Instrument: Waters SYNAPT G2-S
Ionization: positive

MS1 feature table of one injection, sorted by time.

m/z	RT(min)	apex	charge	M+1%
193.142	13.97	7.2e2	-	-
121.070	13.97	7.1e2	-	-
612.526	13.97	7.0e2	-	-
864.736	13.97	6.0e2	-	-
128.113	13.97	6.0e2	-	-
125.065	13.97	5.7e2	-	-
166.130	13.97	5.5e2	-	-
313.276	13.97	5.4e2	-	-
174.073	13.97	5.1e2	-	-
332.335	13.97	4.8e2	-	-
176.114	13.97	4.7e2	-	-
137.088	13.97	4.5e2	-	-
168.109	13.97	4.4e2	-	-
607.482	13.97	4.3e2	-	-
258.146	13.97	4.1e2	-	-
99.085	13.97	3.8e2	-	-
371.108	13.97	3.8e2	-	-
208.116	13.97	3.5e2	-	-
565.584	13.97	3.5e2	-	-
228.122	13.97	3.3e2	-	-
113.054	13.97	3.2e2	-	-
552.526	13.97	3.1e2	-	-
218.101	13.97	3.1e2	-	-
219.133	14.00	7.5e2	-	-
537.505	14.00	7.1e2	-	-
70.058	14.00	7.1e2	-	-
369.303	14.00	6.4e2	-	-
137.102	14.00	5.8e2	-	-
142.981	14.00	5.6e2	-	-
354.292	14.00	5.6e2	-	-
121.058	14.00	5.2e2	-	-
132.050	14.00	5.1e2	-	-
105.028	14.00	3.6e2	-	-
205.117	14.00	3.6e2	-	-
733.595	14.00	2.9e2	-	-
382.233	14.03	4.3e2	-	-
154.111	14.03	4.3e2	-	-
214.105	14.03	3.7e2	-	-
924.316	14.03	3.2e2	-	-
607.409	14.03	2.9e2	-	-
565.533	14.03	2.7e2	-	-
932.807	14.07	8.2e2	-	-
551.522	14.07	7.1e2	-	-
235.167	14.07	7.0e2	-	-
218.138	14.07	6.3e2	-	-
327.206	14.07	5.7e2	-	-
312.328	14.07	5.7e2	-	-
840.688	14.07	5.4e2	-	-
591.407	14.07	5.1e2	-	-
206.101	14.07	4.2e2	-	-
721.530	14.07	4.1e2	-	-
164.077	14.07	3.6e2	-	-
140.991	14.10	5.8e2	-	-
187.094	14.13	7.2e2	-	-
703.581	14.13	6.9e2	-	-
469.366	14.13	4.8e2	-	-
746.575	14.13	3.9e2	-	-
261.131	14.13	2.8e2	-	-
327.231	14.13	2.6e2	-	-
164.114	14.19	7.6e2	-	-
620.531	14.19	6.6e2	-	-
675.546	14.19	6.5e2	1	48
691.536	14.19	5.7e2	-	-
719.572	14.19	5.3e2	-	-
684.230	14.19	5.1e2	-	-
429.098	14.19	4.2e2	-	-
714.602	14.22	7.3e2	-	-
523.489	14.22	7.0e2	-	-
817.582	14.22	5.4e2	-	-
526.414	14.22	5.1e2	-	-
762.602	14.22	4.6e2	-	-
283.080	14.22	4.4e2	-	-
351.105	14.22	4.3e2	-	-
775.620	14.22	4.1e2	-	-
735.556	14.22	3.8e2	-	-
613.082	14.22	3.7e2	-	-
219.172	14.22	3.3e2	-	-
470.346	14.22	3.1e2	-	-
275.238	14.26	6.8e2	-	-
720.548	14.26	5.2e2	-	-
371.232	14.26	5.0e2	-	-
506.204	14.26	4.9e2	-	-
214.250	14.26	4.5e2	-	-
902.733	14.26	4.3e2	-	-
399.333	14.26	3.8e2	-	-
735.577	14.26	3.6e2	-	-
192.156	14.29	7.8e2	-	-
565.397	14.29	7.0e2	-	-
705.509	14.29	4.9e2	-	-
787.621	14.29	4.7e2	-	-
146.993	14.29	4.7e2	-	-
350.259	14.29	4.6e2	-	-
371.113	14.29	3.9e2	-	-
603.547	14.29	3.8e2	-	-
479.289	14.29	3.6e2	-	-
469.340	14.32	8.6e2	-	-
747.578	14.32	7.5e2	1	67
232.809	14.32	7.4e2	-	-
281.052	14.32	6.5e2	-	-
797.660	14.32	6.1e2	-	-
